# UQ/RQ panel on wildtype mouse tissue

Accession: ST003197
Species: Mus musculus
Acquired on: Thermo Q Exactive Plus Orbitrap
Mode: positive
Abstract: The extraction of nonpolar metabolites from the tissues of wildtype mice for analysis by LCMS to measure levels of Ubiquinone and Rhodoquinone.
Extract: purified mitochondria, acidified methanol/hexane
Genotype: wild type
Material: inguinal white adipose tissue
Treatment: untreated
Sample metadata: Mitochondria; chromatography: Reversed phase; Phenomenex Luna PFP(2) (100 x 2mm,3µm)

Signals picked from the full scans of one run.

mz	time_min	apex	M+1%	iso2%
862.633	4.21	1.8e4	-	-
847.622	4.21	1.8e4	-	-
972.707	4.21	1.8e4	-	-
967.654	4.21	1.7e4	-	-
861.645	4.21	1.7e4	-	-
875.785	4.21	1.4e4	-	-
693.544	4.22	6.1e4	-	-
838.630	4.22	5.9e4	-	-
964.627	4.22	5.7e4	-	-
732.558	4.22	5.3e4	-	-
640.542	4.22	5.2e4	-	-
684.562	4.22	5.2e4	-	-
617.470	4.22	4.8e4	-	-
718.555	4.22	4.4e4	-	-
752.609	4.22	4.4e4	-	-
723.506	4.22	3.8e4	-	-
743.578	4.22	2.9e4	-	-
791.552	4.22	2.3e4	-	-
779.594	4.22	2.3e4	-	-
881.133	4.22	2.3e4	-	-
881.299	4.22	2.3e4	-	-
931.668	4.22	1.9e4	76	-
693.024	4.22	1.8e4	-	-
687.398	4.22	1.7e4	-	-
604.454	4.23	7.3e4	-	-
678.003	4.23	7.0e4	25	-
659.484	4.23	6.4e4	-	-
643.526	4.23	5.5e4	-	-
817.446	4.23	4.3e4	-	-
852.627	4.23	3.9e4	-	-
781.609	4.23	3.2e4	-	-
956.736	4.23	3.2e4	-	-
789.607	4.23	3.1e4	-	-
755.558	4.23	3.0e4	-	-
618.384	4.23	2.9e4	-	-
820.612	4.23	2.9e4	-	-
633.991	4.23	2.9e4	-	-
800.600	4.23	2.7e4	-	-
863.626	4.23	2.6e4	-	-
766.069	4.23	2.0e4	-	-
795.090	4.23	1.9e4	-	-
663.998	4.23	1.4e4	-	-
701.410	4.24	7.3e4	-	-
604.461	4.24	5.4e4	-	-
816.646	4.24	3.9e4	-	-
839.649	4.24	3.2e4	-	-
829.613	4.24	2.6e4	-	-
860.668	4.24	2.4e4	-	-
683.514	4.24	2.0e4	-	-
695.583	4.24	1.8e4	-	-
699.412	4.24	1.4e4	-	-
776.581	4.25	3.8e4	-	-
770.603	4.25	2.7e4	-	-
790.600	4.25	2.5e4	-	-
923.740	4.25	2.1e4	-	-
937.717	4.25	1.8e4	-	-
861.631	4.25	1.7e4	-	-
940.706	4.25	1.4e4	-	-
872.624	4.25	1.4e4	-	-
824.110	4.25	1.3e4	-	-
669.424	4.27	3.4e4	-	-
733.558	4.27	3.3e4	-	-
668.541	4.27	2.8e4	-	-
844.626	4.27	2.7e4	-	-
655.375	4.27	2.5e4	-	-
600.466	4.28	6.6e4	-	-
773.431	4.28	5.7e4	-	-
640.559	4.28	5.4e4	-	-
614.623	4.28	5.0e4	-	-
880.629	4.28	5.0e4	-	-
840.663	4.28	4.7e4	75	-
881.643	4.28	4.4e4	-	-
846.631	4.28	3.4e4	-	-
771.586	4.28	3.3e4	-	-
810.116	4.28	3.1e4	-	-
837.618	4.28	2.7e4	-	-
613.614	4.28	2.6e4	-	-
601.476	4.29	5.8e4	-	-
851.623	4.29	4.8e4	-	-
701.543	4.29	4.5e4	-	-
869.717	4.29	3.8e4	-	-
742.578	4.29	3.5e4	-	-
817.472	4.29	3.4e4	-	-
713.555	4.29	2.4e4	-	-
929.693	4.29	2.1e4	-	-
693.451	4.30	6.1e4	-	-
728.584	4.30	5.9e4	-	-
770.614	4.30	4.8e4	-	-
918.710	4.30	3.6e4	-	-
805.611	4.30	2.8e4	-	-
605.405	4.30	2.6e4	-	-
820.624	4.30	2.4e4	-	-
931.682	4.30	2.3e4	-	-
681.584	4.30	1.7e4	-	-
630.489	4.31	6.4e4	-	-
760.572	4.31	6.0e4	-	-
645.516	4.31	5.9e4	-	-
824.657	4.31	5.5e4	-	-
752.645	4.31	5.3e4	-	-
746.563	4.31	5.3e4	-	-
